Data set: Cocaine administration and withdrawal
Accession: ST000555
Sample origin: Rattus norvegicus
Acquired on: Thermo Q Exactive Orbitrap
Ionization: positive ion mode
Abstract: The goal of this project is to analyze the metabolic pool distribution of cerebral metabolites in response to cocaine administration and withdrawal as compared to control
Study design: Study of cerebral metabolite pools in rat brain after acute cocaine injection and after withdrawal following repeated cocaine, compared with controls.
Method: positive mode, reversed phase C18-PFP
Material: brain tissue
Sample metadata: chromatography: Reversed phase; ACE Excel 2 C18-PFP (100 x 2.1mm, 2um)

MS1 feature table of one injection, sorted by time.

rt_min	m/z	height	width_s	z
3.71	361.2	6.2e4	4	-
3.71	406.2	5.3e4	2	-
3.71	346.3	4.7e4	2	-
3.71	828.5	4.0e4	2	1
3.71	377.1	9.0e4	2	-
3.71	425.7	5.5e4	2	-
3.71	376.1	5.4e4	4	-
3.71	276.2	5.0e4	2	-
3.71	103.2	4.9e4	91	-
3.71	233.2	3.6e4	9	-
3.71	858.2	3.3e4	2	-
3.71	917.3	3.2e4	6	1
3.71	254.2	2.7e4	3	-
3.72	185.2	1.1e5	4	-
3.72	852.3	4.9e4	4	-
3.73	916.9	5.9e4	5	1
3.73	873.8	5.0e4	2	-
3.73	871.6	4.7e4	6	-
3.73	749.4	3.6e4	2	-
3.73	901.1	3.5e4	4	-
3.73	916.1	3.4e4	4	-
3.73	250.1	3.0e4	4	-
3.73	875.1	3.0e4	3	-
3.73	859.1	3.7e4	3	-
3.74	874.4	4.7e4	3	-
3.74	375.1	3.0e4	5	-
3.75	504.3	4.5e4	2	-
3.75	584.4	4.2e4	4	-
3.75	438.2	3.5e4	2	-
3.75	837.6	3.1e4	2	-
3.75	900.4	2.7e4	3	-
3.76	436.7	7.5e4	2	-
3.76	428.3	5.3e4	2	-
3.76	447.7	4.3e4	2	-
3.76	894.7	2.8e4	5	-
3.77	883.7	6.9e4	3	-
3.77	896.9	5.7e4	4	1
3.77	912.3	3.4e4	1	-
3.77	882.3	2.7e4	3	-
3.77	889.2	5.6e4	3	1
3.77	899.9	4.9e4	3	-
3.77	887.7	4.1e4	2	-
3.77	899.0	3.9e4	5	-
3.77	892.9	3.8e4	3	-
3.78	193.2	5.9e4	4	-
3.78	230.1	5.6e4	4	-
3.78	883.0	3.8e4	2	-
3.78	265.1	3.0e4	2	-
3.78	271.3	2.8e4	4	-
3.79	165.1	9.8e4	3	-
3.80	228.1	6.4e4	2	-
3.80	909.1	3.2e4	3	-
3.80	990.7	2.8e4	4	1
3.80	858.6	6.7e4	3	-
3.80	930.4	6.4e4	2	-
3.80	875.7	5.3e4	2	1
3.80	340.3	4.9e4	3	-
3.80	211.1	4.6e4	5	-
3.80	929.7	4.3e4	3	-
3.80	606.4	4.2e4	5	-
3.80	902.9	3.6e4	2	-
3.80	869.3	3.4e4	2	1
3.80	896.3	2.9e4	6	-
3.80	744.1	2.8e4	2	-
3.81	952.9	7.5e4	3	-
3.81	458.9	7.2e4	2	1
3.81	872.4	5.6e4	6	1
3.81	874.1	5.2e4	2	1
3.81	469.9	4.9e4	2	-
3.81	351.1	4.8e4	2	-
3.81	823.6	2.8e4	2	-
3.81	864.7	2.7e4	2	-
3.81	779.7	8.7e4	2	-
3.81	857.4	7.2e4	3	-
3.81	714.8	6.0e4	2	-
3.81	317.2	5.6e4	2	-
3.81	450.2	3.8e4	3	-
3.81	316.2	3.2e4	3	-
3.81	884.6	3.2e4	4	-
3.81	917.7	3.0e4	3	-
3.82	206.1	5.9e4	3	-
3.82	725.0	4.9e4	3	-
3.82	189.1	3.9e4	3	-
3.82	864.3	3.5e4	6	-
3.83	333.2	7.5e4	3	-
3.83	157.2	5.3e4	3	-
3.83	95.3	4.2e4	3	-
3.84	947.4	3.0e4	2	-
3.84	303.2	1.1e5	3	1
3.84	334.2	1.0e5	3	-
3.84	352.1	9.8e4	3	1
3.84	628.2	6.8e4	3	1
3.84	620.8	6.2e4	3	1
3.84	403.1	4.4e4	3	-
3.84	623.6	3.7e4	3	-
3.84	735.2	3.6e4	3	-
3.84	636.1	3.6e4	1	-
3.84	716.5	3.5e4	2	-
3.84	630.2	3.5e4	2	-
3.84	548.6	3.4e4	2	-
3.84	482.4	3.3e4	3	-
3.84	419.0	3.0e4	3	-
3.84	925.9	3.0e4	3	-
3.84	331.1	2.7e4	3	-
3.85	601.9	1.1e5	3	-
3.85	324.3	1.0e5	3	-
3.85	620.0	9.2e4	3	-
3.85	625.0	9.2e4	2	-
3.85	401.1	9.0e4	3	-
3.85	626.0	8.5e4	3	-
3.85	627.0	7.7e4	3	-
3.85	404.1	7.3e4	3	-
3.85	325.2	6.7e4	3	-
3.85	631.2	4.9e4	2	1
3.85	656.1	4.6e4	3	-
3.85	634.6	4.5e4	3	-
3.85	922.7	4.4e4	2	1
3.85	618.8	4.4e4	2	-
3.85	412.2	4.1e4	3	-
3.85	622.8	4.0e4	2	-
3.85	415.1	3.6e4	2	1
3.85	405.1	3.6e4	3	-
3.85	406.2	3.3e4	3	-
3.85	980.5	3.1e4	3	-
3.85	387.2	2.9e4	5	-
3.85	920.7	2.9e4	4	-
3.85	926.6	2.8e4	3	1
3.86	480.9	1.1e5	2	1
3.86	402.1	6.4e4	3	-
3.86	650.5	5.3e4	4	-
3.86	410.1	4.3e4	3	-
3.86	391.1	3.4e4	4	-
3.86	418.0	3.4e4	3	-
3.86	400.3	3.1e4	2	-
3.86	970.5	2.8e4	4	-
3.87	335.2	4.4e4	5	-
3.87	472.4	4.0e4	2	-
3.87	672.5	3.9e4	6	-
3.87	976.2	2.8e4	3	-
3.87	173.0	9.3e4	55	-
3.87	222.1	3.9e4	5	-
3.89	846.9	4.6e4	3	-
3.89	848.1	4.3e4	3	1
3.89	973.3	4.0e4	3	1
3.89	164.1	7.6e4	8	-
3.89	848.6	5.6e4	2	1
3.89	504.2	3.5e4	3	-
3.89	845.6	3.1e4	2	-
3.89	436.9	2.9e4	2	1
3.90	513.9	6.8e4	1	-
3.90	839.1	5.2e4	4	-
3.90	170.2	3.8e4	49	-
3.90	494.3	3.8e4	2	-
3.90	983.8	3.2e4	2	1
3.90	284.1	2.8e4	3	-
3.91	146.3	7.0e4	8	-
3.91	972.6	5.3e4	4	-
3.91	856.0	4.0e4	4	-
3.91	503.5	3.5e4	3	-
3.91	968.2	3.3e4	4	-
3.91	846.0	2.7e4	4	-
3.91	306.2	9.6e4	5	1
3.91	293.0	7.0e4	2	-
3.91	159.2	6.6e4	3	-
3.91	211.3	6.3e4	3	-
3.91	191.2	4.9e4	7	-
3.91	177.0	4.6e4	56	-
3.91	912.7	4.4e4	2	1
3.91	642.1	4.1e4	2	-
3.91	101.2	3.4e4	16	-
3.91	893.8	3.4e4	2	-
3.91	844.9	3.1e4	2	-
3.91	797.5	3.0e4	5	-
3.91	794.8	2.9e4	3	-
3.92	294.2	5.4e4	4	-
3.92	966.7	5.1e4	4	-
3.92	971.6	4.7e4	3	-
3.92	904.3	4.2e4	2	-
3.92	895.0	3.9e4	2	1
3.92	963.8	3.7e4	4	1
3.92	795.4	3.5e4	3	1
3.92	883.5	2.7e4	2	-
3.92	979.6	2.7e4	2	1
3.93	986.7	2.8e4	3	-
3.93	916.3	2.8e4	4	-
3.94	821.5	5.8e4	2	1
3.94	318.2	5.4e4	3	-
3.94	526.6	4.7e4	1	-
3.94	823.5	4.7e4	3	-
3.94	317.2	4.1e4	3	-
3.94	886.7	4.0e4	3	-
3.94	970.7	3.9e4	6	-
3.94	891.1	3.4e4	3	-
3.94	852.0	3.3e4	5	1
3.94	983.3	3.3e4	3	-
3.94	807.2	3.2e4	3	-
3.94	236.2	3.2e4	22	-
3.94	903.6	3.2e4	3	-
3.94	995.4	2.9e4	5	-
3.94	203.1	8.5e4	2	-
